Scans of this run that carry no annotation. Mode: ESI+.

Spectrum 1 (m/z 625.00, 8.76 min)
187.112;10000
511.251;9634
540.290;7827
540.792;4390
315.196;4114
512.255;2091
562.302;1890
279.093;1704
201.047;1552
357.168;1479
545.329;1425
84.960;1389
509.235;1335
105.070;1277
541.293;1276
188.114;1255
250.217;1247
460.208;1202
562.804;1075
262.217;1042
619.404;912
353.140;818
425.215;805
316.199;801
319.226;751
199.113;744
213.128;726
171.082;699
269.192;673
250.160;643
359.161;643
321.242;638
91.054;634
276.098;632
282.222;624
429.189;590

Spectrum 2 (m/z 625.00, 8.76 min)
187.112;10000
511.251;7153
315.196;4138
540.290;3994
562.303;2269
540.792;2192
512.255;1636
188.114;1350
357.168;1342
562.804;1333
460.209;1041
353.140;1011
84.960;999
201.047;992
279.094;920
509.237;917
545.329;893
316.200;779
269.191;770
541.295;747
105.070;720
359.161;707
213.127;686
199.113;654
250.217;640
262.216;629
171.081;607
227.143;592
563.307;529
319.225;514
619.403;510
145.066;507
276.096;471
343.132;461
429.190;461
282.223;449

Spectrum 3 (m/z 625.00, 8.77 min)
187.112;10000
511.251;6064
315.195;4038
562.303;2666
540.290;2037
357.167;1646
562.804;1528
512.255;1406
188.114;1366
540.792;1043
353.140;902
460.210;789
269.191;783
279.093;722
199.112;715
316.199;712
201.047;704
213.128;703
359.160;699
227.143;675
563.307;641
343.133;637
545.328;637
84.960;635
509.237;616
171.081;577
262.218;568
105.070;565
250.217;564
145.065;497
128.062;463
319.224;438
147.081;435
429.190;406
131.086;403
276.097;397

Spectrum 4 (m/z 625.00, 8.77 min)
187.112;10000
511.251;5459
315.196;4033
562.304;3198
562.805;1757
357.168;1652
188.115;1362
512.254;1193
540.290;1045
353.140;958
343.132;837
199.112;769
316.200;766
359.160;732
269.190;655
279.094;648
201.047;646
509.238;645
563.304;629
227.143;627
213.127;614
84.960;598
171.081;583
105.071;567
545.328;547
460.210;533
540.791;526
145.066;476
262.217;473
250.218;472
128.062;418
337.115;385
147.080;383
429.191;346
131.085;335
337.177;332

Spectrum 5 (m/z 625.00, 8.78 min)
187.112;10000
511.252;5259
315.196;4031
562.303;3611
562.805;1981
357.167;1777
188.115;1346
343.132;1290
512.255;1210
353.139;1097
509.236;834
199.113;798
316.200;790
563.307;753
201.046;751
279.093;732
213.128;703
269.191;696
359.160;643
84.960;615
171.080;614
540.291;593
250.217;580
337.114;567
145.066;538
227.143;533
584.315;512
105.070;484
262.218;479
460.211;432
545.330;428
429.188;383
128.062;372
131.086;364
147.081;359
319.226;349

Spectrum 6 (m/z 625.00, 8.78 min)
187.112;10000
511.251;5420
315.195;4146
562.302;3821
562.804;2288
343.132;2191
357.167;2063
188.114;1383
509.237;1287
353.139;1218
584.317;1156
512.255;1119
201.047;1000
337.114;954
279.094;951
269.191;825
84.960;819
316.200;818
563.305;790
250.217;755
584.818;743
199.111;724
213.128;698
262.217;658
105.070;657
227.143;603
171.080;601
545.330;566
359.161;563
429.189;553
319.225;452
276.097;445
145.066;444
91.055;429
128.062;428
395.241;406

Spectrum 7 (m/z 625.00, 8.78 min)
187.112;10000
511.251;6206
315.195;4529
562.302;4421
343.132;3872
584.316;3254
562.804;2510
357.166;2271
509.236;2012
584.817;1857
337.114;1823
279.094;1569
353.139;1456
512.255;1375
188.114;1316
201.046;1270
262.217;1203
84.960;1185
250.217;1024
105.070;859
563.303;855
269.191;818
316.200;764
429.187;755
213.127;723
199.113;712
585.319;668
545.329;645
319.226;628
276.097;627
171.081;615
227.143;608
356.353;582
91.056;544
128.062;540
359.159;537

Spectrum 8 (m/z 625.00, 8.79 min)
187.112;10000
511.252;7651
584.316;7334
343.133;6758
562.303;4822
315.196;4280
584.817;4158
509.236;3450
337.115;3313
357.168;2969
562.805;2482
84.960;2013
201.046;1847
279.094;1749
356.353;1743
585.320;1649
512.257;1509
353.140;1455
262.217;1429
250.216;1392
319.224;1162
429.189;1150
105.070;1146
188.115;1114
276.099;1053
545.329;951
327.193;947
563.309;938
344.137;937
413.197;850
100.076;833
269.193;823
128.062;798
453.211;777
282.223;776
91.055;771

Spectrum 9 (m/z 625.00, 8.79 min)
584.316;10000
343.132;7817
511.250;7358
584.817;6025
187.112;5986
337.114;4600
509.236;3743
562.303;3069
279.094;2732
357.168;2476
315.196;2471
356.353;2448
84.960;2371
201.046;2281
585.318;2211
262.217;2124
250.217;1893
562.806;1754
512.254;1527
105.070;1427
327.194;1377
319.225;1267
429.189;1203
276.097;1188
353.137;1099
100.076;1062
453.209;1047
344.135;1021
343.246;1013
606.330;989
413.193;939
545.328;927
91.055;873
165.070;869
321.240;859
282.221;850

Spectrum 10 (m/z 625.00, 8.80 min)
584.316;10000
343.131;7549
511.252;7461
584.818;5820
337.115;4453
509.237;3354
356.352;2871
187.111;2605
357.167;2350
279.094;2332
201.047;2324
585.320;2225
606.331;2190
84.960;2122
262.217;2008
250.217;1866
512.256;1678
562.303;1669
343.239;1439
327.194;1338
319.225;1268
606.831;1165
413.193;1154
276.097;1105
344.137;1060
315.196;1042
371.241;1019
105.070;982
282.222;963
353.139;884
165.070;878
453.210;835
100.076;831
367.246;831
91.055;794
429.188;781

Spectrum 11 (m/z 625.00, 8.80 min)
511.251;10000
584.316;8911
343.132;8149
356.352;5107
584.817;4814
337.114;4771
606.329;4189
357.168;3108
279.094;3030
509.236;2974
201.047;2639
84.960;2289
606.830;2266
512.255;2141
262.217;2010
250.217;1910
585.317;1813
343.242;1635
319.226;1606
327.193;1510
187.113;1385
371.241;1348
105.070;1298
276.098;1225
357.356;1154
282.224;1114
413.192;1102
344.135;1088
429.189;1035
367.247;1030
607.331;1005
91.055;963
100.077;934
453.212;917
562.305;902
592.305;836

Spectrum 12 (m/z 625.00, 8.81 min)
511.252;10000
356.353;7446
343.131;5405
584.316;4756
606.329;4700
337.115;2971
606.831;2925
357.168;2749
584.818;2554
509.238;2551
512.256;2118
279.093;1874
84.960;1824
201.047;1821
357.357;1708
262.217;1611
250.217;1532
343.245;1293
319.225;1257
607.332;1238
371.240;1077
327.193;998
585.322;997
105.071;923
282.223;895
100.077;865
276.097;853
344.137;767
367.246;759
413.194;756
321.240;700
91.055;652
453.213;595
333.206;565
133.087;547
268.171;510

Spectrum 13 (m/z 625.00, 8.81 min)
356.352;10000
511.252;8970
606.329;4062
343.131;3496
606.831;2559
357.167;2505
584.316;2240
357.356;2135
512.255;1909
337.115;1835
509.236;1743
279.094;1655
201.047;1504
84.960;1267
584.817;1261
250.217;1119
262.216;1081
319.228;1080
607.332;946
276.098;709
371.240;697
105.070;611
343.244;569
367.244;527
338.343;522
282.222;519
585.325;508
100.076;497
91.054;488
413.191;445
358.172;441
327.192;431
344.136;412
321.240;410
453.214;396
327.158;380

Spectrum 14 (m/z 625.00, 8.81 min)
356.353;10000
511.251;7671
606.329;3054
357.356;2263
357.168;2020
606.831;1844
343.132;1825
512.256;1812
509.236;1434
337.115;1014
84.960;893
319.227;893
279.094;878
607.333;848
584.317;794
201.047;771
250.218;760
262.216;733
338.342;593
584.820;491
327.157;447
371.242;415
282.223;399
276.099;386
105.071;359
321.240;354
100.076;346
91.055;338
105.034;310
513.259;288
510.241;285
327.194;278
95.085;268
367.247;265
143.086;254
614.314;251

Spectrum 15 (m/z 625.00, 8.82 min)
356.352;10000
511.251;7783
357.356;2257
606.329;2208
512.255;1825
357.168;1766
606.831;1353
343.131;1274
509.236;1182
319.226;736
84.960;724
279.094;718
201.046;710
327.159;663
262.217;645
337.115;641
250.217;590
338.343;554
607.332;530
584.317;371
282.222;320
276.098;316
105.071;308
91.055;298
128.063;297
358.170;287
143.086;279
513.258;275
321.240;255
213.128;251
268.208;244
510.241;240
371.241;227
291.163;222
100.075;217
614.312;217

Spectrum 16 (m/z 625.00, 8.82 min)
356.352;10000
511.252;9629
357.356;2263
512.255;2250
606.329;1747
357.167;1738
509.237;1208
327.157;1197
606.831;1061
343.132;1036
201.047;876
319.225;806
279.093;793
84.960;789
262.217;687
250.217;660
338.344;582
607.329;540
337.114;486
276.097;417
143.086;413
329.171;363
119.086;356
321.242;342
128.063;340
105.071;329
513.255;306
282.224;295
100.077;286
358.173;279
351.182;259
91.055;254
291.162;249
268.205;233
333.205;229
95.086;227

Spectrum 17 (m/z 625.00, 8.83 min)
511.252;10000
356.353;7231
512.255;2408
357.356;1669
327.158;1420
357.167;1237
509.237;1011
606.329;934
279.094;838
319.228;772
201.046;759
343.132;740
84.960;710
606.831;646
262.217;623
250.217;555
143.087;465
338.342;406
128.063;392
337.116;376
119.086;354
513.260;341
276.097;325
91.055;290
105.070;279
321.241;275
100.076;274
282.223;254
95.085;253
351.182;253
291.161;247
213.126;247
358.171;230
165.071;227
185.133;218
510.243;217

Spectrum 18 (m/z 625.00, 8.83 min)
511.252;10000
356.353;4810
512.255;2338
327.158;1610
357.167;1063
357.355;981
509.237;828
279.094;799
84.960;709
201.047;699
319.227;657
262.219;650
606.330;599
343.131;549
143.085;530
250.219;503
128.062;457
213.128;408
606.832;369
513.258;362
276.097;351
119.086;300
105.071;294
321.240;291
338.344;290
328.161;288
337.115;272
91.055;252
165.071;242
291.161;233
95.086;229
100.076;226
195.117;224
329.172;220
282.223;219
351.180;217

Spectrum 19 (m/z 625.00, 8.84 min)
511.251;10000
356.353;2971
512.255;2345
327.157;1873
201.047;814
279.094;780
84.960;709
357.168;692
319.226;670
509.237;647
357.356;644
262.217;616
143.086;612
250.217;548
128.062;450
343.132;409
213.127;406
276.098;378
606.332;366
513.259;301
328.163;298
321.241;296
119.086;288
165.070;282
312.327;278
100.077;275
195.116;265
291.159;245
341.210;245
333.204;242
329.170;234
185.133;231
105.070;228
351.182;228
337.117;225
91.055;224

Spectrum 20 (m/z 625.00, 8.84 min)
511.252;10000
512.256;2418
327.157;1930
356.353;1708
84.960;829
279.094;782
201.047;765
319.226;657
143.086;630
509.238;629
262.216;622
312.326;609
357.167;604
250.217;585
128.062;475
213.127;455
276.096;376
343.131;356
513.258;353
321.239;350
328.161;316
357.355;315
165.070;288
195.117;288
105.070;279
100.077;255
341.207;254
119.086;253
250.161;250
91.054;248
351.185;221
282.222;218
115.055;202
291.158;202
129.070;201
265.110;200

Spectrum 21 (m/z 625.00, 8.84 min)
511.251;10000
512.255;2380
327.157;1985
312.327;1180
356.352;1028
201.047;798
279.093;794
84.960;771
262.217;737
319.225;701
250.217;665
276.098;634
143.085;610
509.237;569
128.062;508
513.260;378
213.127;362
343.132;330
321.240;318
357.164;315
291.164;304
328.160;303
91.055;302
250.160;291
351.183;283
195.117;281
100.076;274
165.072;266
341.209;256
95.086;255
105.070;248
115.055;245
119.087;240
282.223;229
333.201;221
429.189;217

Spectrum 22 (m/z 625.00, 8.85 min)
511.252;10000
512.255;2211
312.327;1780
327.158;1562
84.960;995
201.046;967
279.094;938
250.216;856
262.217;815
319.224;750
143.086;541
276.098;541
356.352;520
509.238;509
128.062;447
250.161;442
213.127;360
513.259;357
321.238;356
105.071;328
100.076;324
282.222;312
333.206;306
357.203;302
343.134;296
341.209;285
274.218;285
313.330;278
91.055;274
195.116;263
221.118;261
301.076;252
95.086;247
165.069;245
328.161;242
98.962;238

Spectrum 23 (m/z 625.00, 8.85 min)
511.252;10000
512.255;2366
312.327;1802
327.157;1610
279.095;1116
84.960;1071
201.047;1027
262.217;950
250.217;937
319.225;753
276.099;690
509.238;558
250.160;511
143.086;498
128.063;481
321.241;445
313.331;404
400.381;400
356.353;385
357.205;381
213.127;364
513.260;357
105.071;348
100.076;347
274.216;343
387.273;341
343.134;329
341.210;326
291.161;320
98.962;320
221.119;306
282.222;297
328.163;294
333.204;290
280.207;287
91.056;286

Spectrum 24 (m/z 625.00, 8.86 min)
511.251;10000
512.255;2311
312.326;1693
327.157;1411
84.960;1071
279.094;901
201.047;872
250.217;833
262.216;792
400.379;729
319.224;704
509.240;649
276.097;582
250.159;576
513.258;446
437.217;440
387.271;414
321.240;402
100.077;391
128.062;379
98.962;328
95.086;320
91.055;316
143.086;313
221.120;307
282.223;307
415.267;274
357.204;258
115.055;255
313.330;251
274.216;239
213.126;238
338.344;233
335.218;230
291.160;222
265.109;220

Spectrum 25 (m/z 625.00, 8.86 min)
511.251;10000
512.255;2406
327.156;1313
400.379;951
312.326;917
84.960;820
250.218;781
262.217;730
201.046;718
279.094;663
319.226;653
437.217;646
509.237;543
276.098;520
250.159;509
387.271;434
321.241;419
415.267;415
513.258;317
221.119;313
100.076;306
128.062;273
143.085;273
338.344;267
98.963;262
91.055;254
294.221;252
95.087;237
282.222;232
109.102;227
291.162;223
351.180;216
527.230;210
131.086;205
105.070;205

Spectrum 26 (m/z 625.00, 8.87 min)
511.252;10000
512.255;2490
327.158;1641
437.215;933
400.379;876
84.960;838
279.093;777
250.217;688
201.046;671
262.217;600
509.235;555
319.225;541
312.326;497
250.159;488
276.097;452
387.272;440
415.267;430
513.259;359
128.062;330
333.146;320
321.240;319
291.162;294
91.055;291
131.086;284
100.076;279
143.085;273
328.162;266
351.182;259
221.119;256
98.962;242
115.055;233
105.070;213

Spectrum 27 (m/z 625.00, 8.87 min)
511.251;10000
512.254;2426
327.157;1909
437.215;1158
400.378;803
84.960;718
279.094;617
319.225;576
201.047;576
333.146;568
509.236;535
250.217;531
262.216;529
250.160;475
415.266;456
387.272;456
128.063;387
513.260;378
276.097;358
328.160;324
91.055;324
321.239;316
131.085;310
291.160;293
312.326;292
221.120;287
143.086;277
115.055;270
438.222;251
100.076;243
351.181;242
263.166;222
335.220;204

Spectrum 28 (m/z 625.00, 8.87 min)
511.251;10000
512.255;2410
327.157;2159
437.215;1493
333.146;1013
84.960;762
201.047;656
279.094;642
400.379;599
262.218;580
250.217;528
319.224;496
128.063;469
509.237;459
415.266;395
250.159;384
513.260;371
115.055;363
131.085;359
328.161;344
91.055;338
321.241;331
387.270;320
291.162;319
276.097;315
143.085;308
438.219;293
351.184;275
221.120;240
231.140;233
335.220;216
165.071;207

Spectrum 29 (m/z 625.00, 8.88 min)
511.251;10000
327.157;2800
512.255;2288
437.215;1918
333.147;1404
279.094;723
84.960;653
201.047;625
262.217;609
319.225;584
250.216;564
128.062;545
250.159;525
509.237;483
115.054;468
328.160;439
415.267;431
513.257;412
438.219;402
131.085;391
91.054;374
400.379;374
321.241;332
143.085;329
276.097;306
221.120;282
159.080;263
291.158;259
351.182;256
246.129;246
100.076;241
165.070;240
334.150;222
301.078;220
387.270;210
357.165;206

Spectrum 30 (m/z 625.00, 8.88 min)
511.252;10000
327.157;3672
512.255;2438
437.215;2415
333.147;2073
84.960;904
201.046;765
279.093;764
128.062;707
283.263;701
319.225;659
328.160;630
262.217;622
250.218;612
115.054;554
438.219;507
250.159;501
509.237;487
91.055;481
246.130;419
513.258;398
131.086;397
143.085;396
321.241;373
276.097;354
334.151;339
415.267;336
100.077;317
129.069;317
357.166;316
165.069;298
159.081;291
127.055;279
141.070;273
291.158;271
351.182;255

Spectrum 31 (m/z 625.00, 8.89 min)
511.252;10000
327.157;4692
437.215;2917
333.147;2465
512.255;2384
283.263;2371
84.960;1038
201.047;959
319.224;881
279.094;868
128.062;817
328.160;814
250.218;801
262.217;800
115.055;740
246.128;661
438.219;611
91.054;516
250.159;516
131.086;506
321.240;486
143.086;484
509.238;481
276.098;468
334.151;466
402.358;449
357.167;419
165.070;419
221.121;406
513.261;385
199.111;384
129.069;376
284.267;373
141.070;361
155.086;357
439.227;345

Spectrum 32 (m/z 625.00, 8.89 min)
511.252;10000
283.264;5503
327.157;5342
437.215;3091
333.147;2737
512.256;2429
84.960;1132
246.128;1121
279.094;1063
201.047;1006
402.357;995
319.225;992
128.063;934
262.217;886
284.267;853
328.161;840
115.055;818
250.217;796
438.220;695
356.353;652
276.098;624
165.071;613
199.113;570
250.159;567
143.085;551
91.055;549
357.169;493
334.151;492
321.241;481
129.069;462
131.086;451
155.085;427
221.121;402
509.237;367
439.229;363
100.075;359

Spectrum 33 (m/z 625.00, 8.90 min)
511.252;10000
283.264;8315
327.157;5596
437.215;2981
512.255;2292
333.147;2109
402.358;1671
246.128;1566
284.267;1420
279.095;1214
84.960;1127
201.047;1082
319.224;1028
128.062;930
328.160;922
262.216;903
356.353;872
165.070;859
115.055;816
250.218;807
199.112;734
539.190;717
276.097;680
155.085;637
250.161;611
143.086;542
438.220;540
439.232;530
129.068;522
91.055;503
100.076;489
321.240;457
181.101;444
334.152;422
141.070;399
403.362;386

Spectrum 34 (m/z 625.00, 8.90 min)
511.252;10000
283.263;9312
327.157;4932
512.255;2383
437.215;2198
402.357;1777
246.128;1744
284.267;1672
333.147;1511
539.190;1313
84.960;1087
356.353;1047
279.094;984
201.046;981
262.217;941
319.224;939
276.098;796
328.161;763
250.218;745
128.062;723
199.112;684
115.055;664
250.160;609
165.071;598
439.230;592
155.086;535
129.069;527
91.055;477
321.240;456
403.363;427
181.102;423
100.076;423
513.260;418
221.120;404
231.106;388
143.086;384

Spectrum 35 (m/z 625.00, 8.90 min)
511.252;10000
283.264;8496
327.157;3730
512.256;2452
539.188;1902
246.128;1860
402.358;1796
437.214;1611
284.267;1477
279.094;1140
201.047;1089
84.960;1076
319.226;968
356.353;931
262.219;918
333.147;859
250.217;724
276.098;656
199.112;641
328.161;601
439.230;598
165.070;597
128.062;559
115.055;551
306.206;492
250.159;488
321.240;457
155.086;440
91.055;420
438.220;408
540.193;406
129.070;393
100.076;391
403.361;374
367.154;365
309.183;353

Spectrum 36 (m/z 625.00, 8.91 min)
511.252;10000
283.263;6387
327.157;2700
539.189;2446
512.255;2351
246.128;1742
437.215;1405
402.357;1304
279.094;1273
201.047;1161
356.352;1152
284.267;1122
319.225;1058
84.960;970
262.217;936
250.217;752
306.204;714
439.232;663
276.097;629
540.193;564
309.183;546
128.062;468
321.241;454
333.146;454
328.160;452
165.069;432
250.160;432
115.055;420
199.112;405
513.256;403
367.153;396
155.086;395
100.076;359
221.120;358
247.132;356
91.055;340

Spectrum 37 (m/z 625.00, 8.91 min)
511.252;10000
283.263;4456
512.255;2384
539.189;2383
327.158;1902
246.128;1826
356.352;1183
84.960;1075
201.047;1062
437.216;1055
279.094;1046
262.218;1038
306.205;1038
309.183;971
319.224;905
402.359;878
284.267;769
439.230;763
250.217;749
276.097;661
540.195;614
250.160;533
321.241;478
135.082;420
459.293;412
128.063;407
91.055;406
100.076;396
367.154;386
165.071;343
115.055;341
513.259;341
327.078;335
270.187;335
597.290;335
221.119;331

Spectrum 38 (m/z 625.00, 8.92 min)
511.252;10000
283.263;2568
539.190;2382
512.255;2272
356.353;1559
246.128;1556
306.206;1510
309.183;1293
327.158;1212
201.047;1155
279.093;1025
262.217;994
319.224;986
84.960;939
439.231;873
437.216;843
276.097;801
250.217;632
402.359;620
327.078;607
459.291;546
321.240;522
540.193;513
284.268;503
431.298;497
135.082;484
367.154;484
214.124;462
597.290;436
250.159;391
268.207;376
513.257;376
270.187;374
100.075;360
128.062;349
221.120;338

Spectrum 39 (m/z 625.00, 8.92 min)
511.252;10000
512.255;2219
539.190;1837
356.353;1624
309.183;1477
306.205;1400
283.263;1356
279.094;1257
84.960;1228
201.047;1204
246.128;1204
319.225;1011
439.231;992
327.078;983
262.216;972
437.217;794
250.216;778
327.158;676
459.291;660
431.298;643
214.123;616
597.290;607
276.098;605
321.240;490
100.076;475
135.080;458
367.153;428
540.195;414
270.316;407
280.208;387
113.024;367
357.357;366
268.208;359
250.160;353
236.143;351
266.190;346

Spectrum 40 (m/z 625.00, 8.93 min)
511.252;10000
512.256;2192
356.352;1725
309.183;1570
327.079;1569
306.206;1388
279.094;1381
539.190;1309
84.960;1278
201.047;1277
262.217;1116
246.129;1114
319.225;1096
250.217;1049
439.230;875
214.124;828
437.214;779
597.289;696
283.264;680
459.294;654
321.242;609
276.097;587
431.299;565
270.316;521
270.187;511
100.077;494
135.081;466
91.056;450
221.121;421
327.157;403
513.260;372
280.208;370
98.963;369
95.085;360
236.143;346
367.151;326

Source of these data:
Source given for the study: cover crops
Run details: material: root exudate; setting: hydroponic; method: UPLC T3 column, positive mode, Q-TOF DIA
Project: CoverCrop RootExudates LCMS/MS DIA
Accession: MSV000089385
